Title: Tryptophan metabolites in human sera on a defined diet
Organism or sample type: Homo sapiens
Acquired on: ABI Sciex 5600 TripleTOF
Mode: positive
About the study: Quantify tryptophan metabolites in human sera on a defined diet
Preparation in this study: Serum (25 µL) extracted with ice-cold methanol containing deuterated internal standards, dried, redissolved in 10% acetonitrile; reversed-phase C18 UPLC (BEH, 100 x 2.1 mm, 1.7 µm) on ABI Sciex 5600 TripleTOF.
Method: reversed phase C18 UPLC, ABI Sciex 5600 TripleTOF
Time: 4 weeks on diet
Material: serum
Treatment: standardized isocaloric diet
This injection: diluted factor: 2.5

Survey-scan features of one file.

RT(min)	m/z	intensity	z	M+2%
17.90	313.177	1.6e2	-	-
17.90	226.241	1.6e2	-	-
17.90	466.416	1.2e2	-	-
17.90	371.403	1.0e2	-	-
17.90	156.153	8.2e1	-	-
17.90	371.268	8.1e1	-	-
17.90	257.202	7.2e1	-	-
17.94	254.239	1.7e2	-	-
17.94	151.161	1.0e2	-	-
17.94	163.163	9.9e1	-	-
17.94	128.118	5.3e1	-	-
17.98	269.255	8.1e2	-	-
17.98	221.177	5.5e2	-	-
17.98	353.842	5.1e2	-	-
17.98	349.251	4.2e2	-	-
17.98	283.205	3.6e2	-	-
17.98	235.193	3.6e2	-	-
17.98	167.122	3.2e2	-	-
17.98	361.209	2.6e2	-	-
17.98	177.181	2.5e2	-	-
17.98	137.144	1.9e2	-	-
17.98	229.240	1.6e2	-	-
17.98	249.211	1.5e2	-	-
17.98	191.198	1.3e2	-	-
17.98	165.178	1.2e2	-	-
17.98	272.251	1.2e2	-	-
17.98	123.126	1.1e2	-	-
17.98	147.129	9.1e1	-	-
17.98	267.147	9.0e1	-	-
17.98	217.181	8.7e1	-	-
18.02	67.033	5.3e2	-	-
18.02	379.202	3.2e2	-	-
18.02	52.021	2.8e2	-	-
18.02	371.212	1.3e2	-	-
18.02	181.141	1.2e2	-	-
18.02	308.287	1.0e2	-	-
18.02	153.106	9.2e1	-	-
18.02	469.447	8.1e1	-	-
18.02	92.044	6.9e1	-	-
18.02	195.157	6.8e1	-	-
